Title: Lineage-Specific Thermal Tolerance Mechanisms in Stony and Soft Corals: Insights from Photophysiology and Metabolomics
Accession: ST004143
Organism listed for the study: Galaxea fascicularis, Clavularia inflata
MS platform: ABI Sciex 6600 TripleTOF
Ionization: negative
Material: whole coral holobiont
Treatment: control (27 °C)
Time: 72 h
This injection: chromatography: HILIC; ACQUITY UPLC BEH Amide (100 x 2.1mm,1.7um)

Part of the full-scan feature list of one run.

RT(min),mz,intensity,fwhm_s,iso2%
0.76,214.072,8.0e7,4,-
0.76,281.249,6.2e7,4,6
0.77,279.233,1.4e8,3,-
0.77,92.025,2.2e7,9,-
0.77,200.020,1.6e7,7,-
0.78,275.202,2.4e8,3,2
0.78,277.217,1.7e8,3,-
0.78,293.114,4.3e7,3,-
0.78,275.077,3.3e7,3,4
0.78,122.025,3.1e7,8,-
0.78,386.109,1.4e7,3,-
0.79,255.233,6.4e8,3,2
0.79,253.217,1.3e8,3,-
0.79,97.029,3.2e7,5,-
0.79,392.146,3.0e7,4,-
0.79,116.929,2.7e7,7,-
0.79,143.035,2.2e7,7,-
0.80,112.040,7.2e7,4,-
0.80,251.202,2.2e7,3,-
0.80,241.217,1.8e7,3,-
0.80,464.168,1.7e7,3,-
0.81,431.293,4.3e8,4,4
0.81,195.041,1.1e8,7,1
0.81,249.186,1.7e7,3,-
0.81,112.004,1.5e7,5,-
0.83,417.278,3.5e8,4,3
0.83,227.202,1.6e8,3,-
0.83,165.067,3.3e7,5,-
0.84,403.262,3.2e9,4,2
0.84,225.186,5.5e7,3,-
0.84,267.269,4.2e7,4,-
0.84,617.321,4.0e7,5,-
0.84,601.326,2.9e7,4,9
0.84,126.970,2.6e7,14,-
0.84,373.275,1.9e7,3,-
0.84,313.104,1.6e7,4,-
0.84,375.291,1.5e7,3,-
0.85,389.246,2.2e8,4,-
0.85,317.212,5.9e7,4,-
0.85,124.004,3.1e7,4,-
0.85,401.246,1.4e7,4,-
0.86,80.917,4.7e8,2,-
0.86,78.919,4.4e8,2,-
0.86,273.186,7.3e7,3,-
0.86,441.322,3.0e7,3,-
0.86,229.196,2.3e7,3,-
0.86,375.231,1.8e7,4,-
0.86,199.170,1.7e7,3,-
0.87,106.981,1.3e8,7,5
0.87,224.023,4.7e7,10,5
0.87,339.120,2.3e7,4,-
0.87,333.207,1.8e7,3,-
0.87,393.301,1.6e7,4,-
0.88,278.981,4.1e7,3,-
0.88,276.983,3.7e7,3,-
0.89,413.291,1.7e7,4,-
0.91,78.919,2.4e9,5,-
0.91,267.983,2.2e7,10,103
0.92,80.917,2.6e9,5,-
0.92,126.970,2.1e7,5,-
0.92,160.843,1.4e7,5,-
0.94,178.844,5.7e7,9,-
0.94,180.842,5.7e7,9,-
0.96,78.919,2.2e9,4,-
0.96,292.978,3.3e8,5,100
0.97,319.228,3.9e7,7,3
0.98,624.312,1.6e7,7,97
0.99,80.917,2.1e9,3,-
0.99,78.922,1.7e7,3,-
1.02,393.301,3.2e7,4,-
1.04,85.004,1.1e8,4,-
1.04,83.025,2.9e7,3,-
1.04,417.241,2.1e7,7,-
1.04,544.386,1.4e7,5,8
1.05,116.929,3.6e7,6,-
1.05,135.945,3.3e7,20,-
1.05,92.025,2.4e7,4,-
1.05,122.976,2.3e7,5,-
1.05,122.025,2.2e7,4,-
1.05,275.077,1.8e7,7,-
1.06,149.995,4.7e7,96,-
1.06,126.970,2.5e7,9,-
1.07,335.223,1.0e8,7,2
1.08,92.025,2.2e7,7,-
1.08,137.941,1.4e7,18,-
1.09,85.004,1.1e8,7,-
1.09,78.919,7.4e7,7,-
1.09,177.034,5.3e7,10,-
1.09,116.929,3.9e7,3,-
1.09,210.008,2.6e7,10,-
1.09,865.513,1.6e7,8,-
1.10,80.917,8.2e7,5,-
1.10,433.309,7.5e7,8,4
1.10,405.250,2.5e7,10,-
1.11,365.270,5.0e7,5,5
1.11,122.976,2.6e7,4,-
1.11,564.331,2.1e7,9,7
1.11,195.041,1.5e7,9,-
1.12,182.997,1.5e7,9,-
1.13,419.293,1.4e8,9,4
1.13,159.030,5.7e7,9,-
1.15,405.278,4.6e9,9,3
1.15,391.262,8.1e8,10,3
1.15,619.337,9.2e7,7,8
1.15,505.203,2.0e7,11,-
1.17,377.246,3.4e8,11,3
1.17,594.342,2.9e7,10,-
1.17,605.321,1.5e7,10,-
1.18,122.976,3.1e7,4,-
1.19,83.025,2.8e7,11,-
1.20,169.051,5.3e7,14,-
1.20,574.433,1.5e7,7,-
1.21,85.004,1.1e8,5,-
1.21,553.269,1.1e8,13,7
1.23,764.471,1.8e7,13,-
1.24,126.971,2.7e7,16,-
1.27,793.514,1.5e7,13,-
1.28,117.019,3.4e7,5,-
1.30,331.078,4.2e7,6,3
1.30,763.467,4.1e7,13,-
1.30,214.072,3.5e7,13,-
1.30,276.047,1.8e7,7,-
1.30,138.056,1.4e7,14,-
1.30,87.009,1.4e7,23,-
1.32,765.483,4.7e7,13,15
1.32,117.019,4.0e7,14,-
1.33,306.083,2.4e7,18,-
1.35,89.024,7.0e7,16,-
1.35,664.428,2.5e7,11,10
1.40,83.025,2.0e7,10,-
1.42,92.025,2.6e7,17,-
1.45,347.073,2.4e7,8,3
1.45,292.042,1.7e7,11,-
1.45,229.047,1.4e7,8,-
1.46,159.030,1.2e8,13,1
1.46,351.218,3.6e7,8,3
1.52,124.004,1.6e7,14,-
1.54,503.326,1.2e8,13,5
1.54,85.004,1.1e8,20,-
1.54,111.020,6.9e7,5,-
1.54,476.315,3.6e7,12,4
1.54,92.025,2.6e7,8,-
1.55,136.007,5.8e7,15,6
1.55,116.929,4.1e7,63,-
1.55,126.971,2.2e7,13,-
1.56,163.018,6.3e7,15,5
1.61,83.025,3.1e7,10,-
1.61,92.025,2.7e7,3,-
1.64,275.202,2.4e7,7,-
1.64,253.093,1.6e7,7,-
1.64,460.284,1.6e7,12,-
1.65,85.004,1.3e8,16,-
1.65,92.025,2.6e7,5,-
1.65,399.141,2.6e7,15,-
1.65,572.417,1.7e7,7,-
1.71,103.004,2.2e7,3,-
1.73,75.009,4.9e7,3,-
1.73,92.025,2.7e7,3,-
1.74,126.971,2.1e7,6,-
1.75,544.386,4.0e7,9,-
1.75,648.397,3.9e7,5,-
1.78,92.025,2.9e7,3,-
1.84,83.025,2.7e7,9,-
1.85,92.025,2.9e7,18,-
1.87,103.004,5.3e7,10,-
1.92,75.009,5.8e7,16,-
1.92,340.899,2.2e7,15,-
1.94,292.067,5.1e8,6,2
1.94,886.626,2.4e7,6,19
1.95,103.004,2.1e8,6,1
1.95,224.033,1.4e8,9,33
1.95,161.046,6.8e7,9,-
1.95,782.616,5.2e7,6,17
1.95,113.024,5.1e7,4,-
1.95,231.062,4.4e7,7,3
1.95,221.067,3.1e7,7,-
1.95,251.052,3.1e7,7,-
1.95,248.078,2.5e7,7,-
1.95,188.057,1.8e7,8,-
1.95,292.913,1.7e7,17,88
1.96,196.065,1.1e8,7,5
1.96,101.024,9.7e7,10,-
1.96,300.076,3.6e7,6,6
1.96,143.035,3.6e7,10,-
1.96,71.014,3.2e7,4,-
1.96,95.952,2.3e7,5,-
1.96,678.444,1.9e7,7,10
1.96,97.030,1.7e7,12,-
1.96,131.035,1.5e7,8,-
1.97,305.176,4.8e7,3,-
1.97,287.165,2.5e7,3,-
1.97,204.051,2.4e7,7,-
1.97,305.088,2.4e7,9,-
1.97,96.960,2.0e7,9,-
1.97,768.600,1.6e7,5,13
1.98,574.433,8.4e7,5,9
1.98,113.024,4.9e7,7,-
1.98,351.218,2.0e7,5,-
1.98,73.029,1.9e7,10,-
1.99,182.049,2.8e8,9,5
1.99,239.071,2.1e7,8,-
2.00,560.417,4.9e7,5,6
2.00,650.413,1.7e7,7,12
2.01,256.086,1.9e7,9,6
2.03,726.553,4.6e7,5,13
2.03,505.342,3.1e7,10,6
2.04,546.402,2.9e8,5,7
2.05,215.002,2.1e8,17,-
2.05,212.002,1.3e8,17,5
2.05,83.025,2.8e7,5,-
2.05,712.537,2.2e7,5,16
2.05,103.015,1.7e7,40,-
2.06,242.013,5.3e7,16,-
2.07,532.386,2.8e7,5,7
2.08,94.981,3.5e7,15,-
2.08,216.006,1.7e7,16,-
2.09,245.013,7.9e7,16,-
2.09,274.003,1.7e7,18,-
2.10,230.013,2.1e7,18,-
2.11,166.018,1.8e7,18,-
2.11,193.029,1.5e7,18,-
2.14,184.025,4.5e7,6,-
2.16,85.004,1.3e8,5,-
2.16,92.025,3.5e7,6,-
2.16,83.025,2.9e7,3,-
2.21,680.514,2.5e7,4,17
2.23,85.004,1.3e8,9,-
2.23,92.025,3.5e7,3,-
2.25,83.025,3.1e7,10,-
2.33,85.004,1.3e8,5,-
2.33,183.103,1.4e7,13,-
2.37,854.628,6.3e7,5,14
2.37,780.591,5.0e7,5,14
2.37,837.613,4.2e7,4,15
2.37,696.509,2.7e7,3,11
2.37,840.613,2.0e7,5,-
2.38,480.381,7.6e7,4,5
2.38,750.545,7.2e7,5,25
2.38,453.370,3.9e7,4,5
2.39,85.004,1.2e8,4,-
2.40,92.025,3.6e7,7,-
2.40,858.610,1.7e7,3,17
2.40,248.080,1.7e7,5,-
2.41,466.365,2.0e7,3,-
2.44,452.350,6.3e7,3,5
2.44,425.339,3.6e7,3,-
2.47,92.025,3.6e7,6,-
2.52,85.004,1.2e8,19,-
2.53,83.025,2.8e7,5,-
2.54,667.205,1.6e7,9,26
2.60,168.034,6.5e7,6,5
2.60,481.258,2.7e7,3,-
2.60,217.003,2.2e7,11,-
2.60,254.070,1.7e7,5,-
2.60,201.026,1.7e7,13,14
2.62,180.034,7.6e7,5,5
2.63,462.299,1.8e7,11,5
2.63,957.557,1.5e7,18,24
2.66,991.519,1.9e8,4,-
2.67,993.532,3.2e8,3,46
2.69,555.285,7.0e8,3,6
2.69,385.125,2.2e7,8,5
2.70,965.503,1.5e8,4,-
2.70,224.033,5.3e7,20,33
2.70,431.167,2.8e7,3,-
2.71,967.518,2.7e8,4,63
2.71,134.895,2.0e7,10,-
2.72,643.161,7.8e7,4,54
2.72,947.549,1.6e7,4,59
2.72,943.518,1.4e7,4,-
2.73,92.928,3.0e7,16,-
2.73,945.532,1.6e7,4,-
2.75,144.870,1.6e7,8,-
2.76,196.029,1.0e8,5,5
2.76,527.254,2.5e7,3,-
2.76,94.925,2.2e7,17,-
2.76,134.047,1.7e7,4,-
2.76,146.867,1.6e7,19,-
2.82,555.285,1.4e8,3,6
2.82,279.039,2.2e7,9,31
2.83,85.004,7.4e7,7,-
2.89,135.031,1.9e8,3,-
2.89,240.028,7.7e7,5,33
2.89,130.889,5.8e7,15,40
2.89,87.009,3.2e7,3,-
2.89,92.025,2.8e7,7,-
2.89,159.030,2.8e7,23,-
2.89,83.025,2.0e7,7,-
2.93,128.892,5.6e7,26,-
2.97,353.233,2.6e7,3,3
3.02,596.336,1.5e8,3,33
3.02,327.233,3.9e7,3,3
3.03,546.344,1.1e8,4,7
3.04,85.004,8.5e7,4,-
3.06,492.346,2.4e7,4,5
3.07,167.046,1.9e7,3,-
3.08,478.331,2.1e7,3,4
3.10,175.025,5.1e8,3,1
3.10,131.035,3.1e7,3,-
3.10,204.051,1.5e7,3,-
3.10,75.009,1.4e7,6,-
3.11,464.315,2.5e8,3,4
3.11,92.025,2.9e7,13,-
3.13,85.004,1.2e8,7,-
3.13,180.016,1.7e7,3,-
3.14,83.025,4.0e7,15,-
3.14,134.895,2.3e7,5,-
3.14,450.299,1.7e7,3,-
3.14,99.020,1.4e7,3,-
3.16,85.004,1.2e8,7,-
3.17,252.951,1.8e7,4,44
3.19,195.005,5.3e7,3,1
3.21,494.362,6.2e7,3,4
3.21,568.399,3.0e7,3,6
3.21,641.503,2.2e7,4,11
3.25,92.025,3.2e7,8,-
3.26,448.320,1.4e7,3,-
3.28,85.004,1.1e8,11,-
3.28,83.025,3.3e7,3,-
3.30,466.331,3.7e7,3,4
3.35,83.025,3.1e7,5,-
3.37,92.025,3.2e7,5,-
3.41,92.025,3.1e7,3,-
3.45,85.004,1.0e8,4,-
3.56,155.002,5.6e7,5,5
3.58,122.025,1.6e7,3,-
3.63,92.025,3.1e7,15,-
3.64,83.025,2.9e7,10,-
3.66,441.370,8.3e7,3,5
3.69,427.354,1.7e7,3,-
3.72,413.339,6.0e7,3,4
3.73,83.025,2.7e7,7,-
3.84,92.025,3.0e7,4,-
3.84,83.025,2.6e7,3,-
3.87,182.049,3.7e7,5,5
3.90,92.025,3.0e7,4,-
3.90,83.025,2.6e7,5,-
3.95,85.004,9.4e7,22,-
3.95,92.025,3.2e7,3,-
4.01,182.049,4.4e7,4,4
4.01,256.086,1.4e7,4,4
4.02,92.025,3.1e7,3,-
4.02,83.025,2.7e7,4,-
4.10,224.033,4.5e7,3,32
4.10,128.892,3.9e7,3,-
4.11,180.030,3.6e7,9,-
4.11,226.072,2.5e7,9,1
4.16,83.025,2.6e7,2,-
4.22,83.025,2.7e7,5,-
4.32,197.808,1.9e7,10,46
4.32,195.811,1.4e7,10,-
4.41,85.004,8.3e7,7,-
4.43,83.025,2.7e7,6,-
4.43,92.025,2.5e7,7,-
4.52,197.808,1.7e7,5,-
4.55,85.004,8.7e7,12,-
4.58,83.025,2.8e7,4,-
4.58,182.032,1.4e7,5,-
4.60,85.004,8.1e7,3,-
4.60,184.010,2.0e7,28,-
4.62,217.003,8.1e7,30,1
4.63,201.026,8.5e7,28,-
4.65,92.025,2.9e7,13,-
4.65,83.025,2.8e7,24,-
4.66,259.013,1.5e7,4,4
4.69,92.025,2.8e7,5,-
4.75,85.004,7.9e7,15,-
4.81,154.018,3.7e7,3,5
4.82,128.035,7.9e7,3,-
4.82,92.025,2.8e7,14,-
4.85,124.007,2.8e7,3,-
4.89,218.103,3.1e8,4,1
4.89,176.093,2.5e7,4,-
4.89,201.088,1.5e7,4,-
4.99,85.004,6.5e7,5,-
5.01,144.067,4.5e7,5,1
5.17,172.109,2.8e7,4,-
5.18,85.004,6.5e7,19,-
5.19,92.025,2.7e7,11,-
5.19,83.025,2.1e7,14,-
5.34,144.067,1.8e8,5,1
5.34,177.040,2.3e7,10,-
5.35,253.093,3.4e7,4,2
5.39,246.062,1.5e7,3,2
5.42,85.004,6.4e7,7,-
5.42,181.048,3.9e7,3,-
5.42,138.042,1.5e7,3,-
5.52,258.029,4.5e7,3,4
5.52,92.025,2.7e7,7,-
5.53,85.004,6.3e7,11,-
5.60,211.072,5.0e7,3,1
5.65,587.183,2.1e7,4,7
5.67,92.025,2.6e7,3,-
5.68,156.991,1.9e7,8,8
5.82,185.057,5.0e7,3,1
5.82,114.056,1.4e7,3,-
5.83,126.056,1.5e7,3,-
5.84,92.025,2.6e7,10,-
5.88,85.004,6.4e7,15,-
5.89,317.055,1.2e8,3,4
